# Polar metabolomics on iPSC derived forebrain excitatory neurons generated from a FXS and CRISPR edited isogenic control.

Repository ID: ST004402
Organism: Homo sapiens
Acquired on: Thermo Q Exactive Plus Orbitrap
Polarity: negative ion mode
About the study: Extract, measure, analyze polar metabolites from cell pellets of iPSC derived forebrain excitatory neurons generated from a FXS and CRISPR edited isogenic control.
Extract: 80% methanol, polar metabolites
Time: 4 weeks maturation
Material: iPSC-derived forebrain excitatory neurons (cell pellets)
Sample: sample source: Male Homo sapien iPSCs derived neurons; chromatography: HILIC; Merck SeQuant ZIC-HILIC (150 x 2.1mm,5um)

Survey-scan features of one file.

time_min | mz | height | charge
10.58 | 203.057 | 4.9e4 | -
10.58 | 440.133 | 4.7e4 | 1
10.58 | 197.083 | 4.2e4 | -
10.58 | 190.062 | 3.6e4 | -
10.58 | 219.562 | 3.1e4 | -
10.60 | 149.008 | 2.1e5 | -
10.60 | 271.057 | 1.3e5 | 1
10.60 | 217.073 | 3.4e4 | -
10.63 | 289.068 | 2.1e5 | 1
10.63 | 282.963 | 3.3e4 | -
10.65 | 199.969 | 6.3e4 | -
10.65 | 96.965 | 5.5e4 | -
10.67 | 314.880 | 5.9e4 | -
10.67 | 330.871 | 4.5e4 | -
10.67 | 112.050 | 3.1e4 | -
10.67 | 91.039 | 3.1e4 | -
10.70 | 96.965 | 5.1e4 | -
10.70 | 356.862 | 3.8e4 | -
10.70 | 249.089 | 3.1e4 | -
10.70 | 336.887 | 1.2e5 | -
10.72 | 213.089 | 1.3e5 | -
10.72 | 434.864 | 1.1e5 | -
10.72 | 161.082 | 1.0e5 | -
10.72 | 150.970 | 6.7e4 | -
10.72 | 338.067 | 5.2e4 | -
10.72 | 124.039 | 4.7e4 | -
10.72 | 216.915 | 3.4e4 | -
10.72 | 122.071 | 3.1e4 | -
10.72 | 119.035 | 3.0e4 | -
10.75 | 322.078 | 5.7e4 | -
10.75 | 456.847 | 4.4e4 | -
10.77 | 146.035 | 1.8e5 | -
10.77 | 352.968 | 1.1e5 | -
10.77 | 256.995 | 8.7e4 | 1
10.77 | 132.019 | 7.8e4 | -
10.77 | 190.061 | 4.8e4 | -
10.77 | 434.852 | 4.6e4 | -
10.77 | 147.055 | 4.4e4 | -
10.77 | 212.057 | 4.2e4 | -
10.77 | 218.068 | 4.1e4 | -
10.77 | 218.104 | 4.0e4 | -
10.77 | 100.003 | 4.0e4 | -
10.77 | 167.057 | 3.7e4 | -
10.77 | 153.030 | 3.7e4 | -
10.77 | 192.077 | 3.5e4 | -
10.77 | 158.054 | 3.2e4 | -
10.77 | 234.913 | 3.1e4 | -
10.77 | 255.002 | 3.0e4 | -
10.77 | 141.029 | 3.0e4 | -
10.80 | 79.029 | 4.4e4 | -
10.80 | 84.019 | 4.2e4 | -
10.80 | 128.071 | 3.3e4 | -
10.80 | 117.055 | 3.0e4 | -
10.80 | 332.969 | 8.2e4 | -
10.82 | 236.980 | 4.8e4 | -
10.82 | 194.905 | 3.7e4 | -
10.82 | 318.877 | 3.4e4 | -
10.82 | 450.829 | 3.4e4 | -
10.82 | 220.899 | 3.1e4 | -
10.83 | 510.990 | 8.0e4 | -
10.85 | 117.020 | 1.4e5 | -
10.85 | 94.003 | 1.2e5 | -
10.85 | 228.089 | 1.1e5 | -
10.85 | 169.051 | 8.7e4 | -
10.85 | 142.040 | 8.3e4 | -
10.85 | 243.100 | 7.0e4 | -
10.85 | 151.061 | 6.4e4 | -
10.85 | 104.024 | 6.4e4 | -
10.85 | 118.003 | 6.2e4 | -
10.85 | 185.046 | 5.9e4 | -
10.85 | 94.040 | 5.8e4 | -
10.85 | 220.084 | 5.6e4 | -
10.85 | 223.073 | 5.4e4 | -
10.85 | 188.093 | 5.0e4 | -
10.85 | 207.088 | 4.6e4 | -
10.85 | 108.032 | 4.4e4 | -
10.85 | 230.068 | 4.4e4 | -
10.85 | 197.083 | 4.3e4 | -
10.85 | 164.057 | 4.1e4 | -
10.85 | 222.078 | 3.4e4 | -
10.85 | 153.066 | 3.4e4 | -
10.85 | 211.097 | 3.4e4 | -
10.85 | 137.054 | 3.1e4 | -
10.85 | 258.100 | 3.1e4 | -
10.85 | 126.030 | 3.1e4 | -
10.87 | 82.040 | 1.9e5 | -
10.87 | 422.974 | 5.0e4 | -
10.87 | 119.035 | 3.8e4 | -
10.89 | 90.970 | 2.1e5 | -
10.89 | 116.024 | 1.8e5 | -
10.89 | 166.061 | 1.4e5 | -
10.89 | 174.066 | 1.2e5 | -
10.89 | 212.094 | 1.1e5 | -
10.89 | 89.013 | 1.1e5 | -
10.89 | 155.035 | 9.8e4 | -
10.89 | 200.057 | 9.3e4 | -
10.89 | 255.100 | 9.1e4 | -
10.89 | 211.073 | 9.0e4 | -
10.89 | 241.084 | 8.9e4 | -
10.89 | 159.030 | 8.5e4 | -
10.89 | 164.082 | 7.7e4 | -
10.89 | 199.073 | 7.3e4 | -
10.89 | 239.105 | 7.3e4 | -
10.89 | 172.051 | 7.2e4 | -
10.89 | 230.104 | 6.9e4 | -
10.89 | 217.073 | 6.6e4 | -
10.89 | 170.046 | 6.6e4 | -
10.89 | 224.094 | 6.2e4 | -
10.89 | 148.062 | 6.0e4 | -
10.89 | 240.089 | 5.8e4 | -
10.89 | 215.093 | 5.4e4 | -
10.89 | 232.084 | 5.4e4 | -
10.89 | 172.070 | 5.1e4 | -
10.89 | 76.003 | 5.1e4 | -
10.89 | 117.045 | 5.0e4 | -
10.89 | 180.077 | 5.0e4 | -
10.89 | 227.105 | 4.9e4 | -
10.89 | 251.105 | 4.8e4 | -
10.89 | 269.116 | 4.6e4 | -
10.89 | 219.088 | 4.5e4 | -
10.89 | 189.041 | 4.5e4 | -
10.89 | 252.100 | 4.3e4 | -
10.89 | 266.116 | 4.0e4 | -
10.89 | 239.068 | 3.8e4 | -
10.89 | 187.073 | 3.6e4 | -
10.89 | 254.105 | 3.4e4 | -
10.89 | 294.111 | 3.4e4 | -
10.89 | 268.095 | 3.3e4 | -
10.89 | 227.068 | 3.2e4 | -
10.89 | 238.084 | 3.2e4 | -
10.89 | 200.173 | 3.1e4 | -
10.89 | 240.100 | 3.1e4 | -
10.89 | 227.093 | 3.0e4 | -
10.92 | 228.921 | 6.9e4 | -
10.94 | 200.986 | 7.2e4 | -
10.94 | 186.964 | 4.6e4 | -
10.94 | 669.061 | 3.3e4 | -
10.94 | 219.175 | 3.0e4 | -
10.95 | 633.128 | 3.8e4 | 1
10.97 | 305.069 | 1.6e5 | 2
10.97 | 667.065 | 6.4e4 | -
10.97 | 163.039 | 3.0e4 | -
10.99 | 74.992 | 8.0e4 | -
10.99 | 247.057 | 7.1e4 | -
10.99 | 264.943 | 5.6e4 | -
10.99 | 229.046 | 4.0e4 | -
10.99 | 94.971 | 3.2e4 | -
11.02 | 261.073 | 5.1e4 | -
11.02 | 172.070 | 3.3e4 | -
11.02 | 668.065 | 3.2e4 | -
11.04 | 352.959 | 1.7e5 | -
11.04 | 225.089 | 1.3e5 | 1
11.04 | 218.068 | 5.1e4 | -
11.04 | 117.045 | 4.7e4 | -
11.07 | 96.949 | 3.5e4 | -
11.07 | 272.915 | 3.4e4 | -
11.07 | 175.936 | 3.3e4 | -
11.09 | 97.958 | 1.3e5 | -
11.09 | 79.956 | 8.5e4 | -
11.09 | 252.915 | 4.7e4 | -
11.09 | 195.926 | 4.6e4 | -
11.09 | 218.905 | 3.5e4 | -
11.09 | 254.904 | 1.7e5 | -
11.11 | 314.896 | 5.8e4 | -
11.11 | 176.916 | 5.5e4 | -
11.11 | 336.868 | 4.7e4 | -
11.11 | 196.885 | 4.4e4 | -
11.11 | 282.953 | 3.5e4 | -
11.14 | 98.963 | 1.3e5 | -
11.14 | 196.062 | 9.1e4 | -
11.14 | 118.941 | 8.9e4 | -
11.14 | 336.878 | 7.7e4 | -
11.14 | 236.893 | 7.1e4 | -
11.14 | 196.932 | 7.0e4 | -
11.14 | 143.035 | 6.7e4 | -
11.14 | 197.083 | 4.0e4 | -
11.14 | 158.054 | 4.0e4 | -
11.14 | 190.061 | 4.0e4 | -
11.14 | 227.105 | 3.6e4 | -
11.14 | 218.914 | 3.2e4 | -
11.14 | 160.070 | 3.1e4 | -
11.14 | 119.043 | 3.1e4 | -
11.16 | 96.962 | 8.3e4 | -
11.16 | 103.998 | 5.0e4 | -
11.16 | 172.070 | 3.3e4 | -
11.19 | 96.963 | 6.1e4 | -
11.19 | 482.962 | 4.9e4 | -
11.21 | 129.018 | 1.6e5 | -
11.21 | 96.964 | 3.5e4 | -
11.21 | 117.074 | 3.3e4 | -
11.21 | 185.118 | 3.0e4 | -
11.24 | 173.008 | 1.9e5 | -
11.31 | 136.961 | 6.4e4 | -
11.31 | 412.870 | 5.8e4 | -
11.31 | 456.847 | 4.5e4 | -
11.31 | 100.003 | 4.1e4 | -
11.36 | 157.013 | 1.2e5 | -
11.36 | 292.924 | 9.4e4 | -
11.36 | 338.989 | 8.4e4 | 1
11.36 | 94.971 | 3.5e4 | -
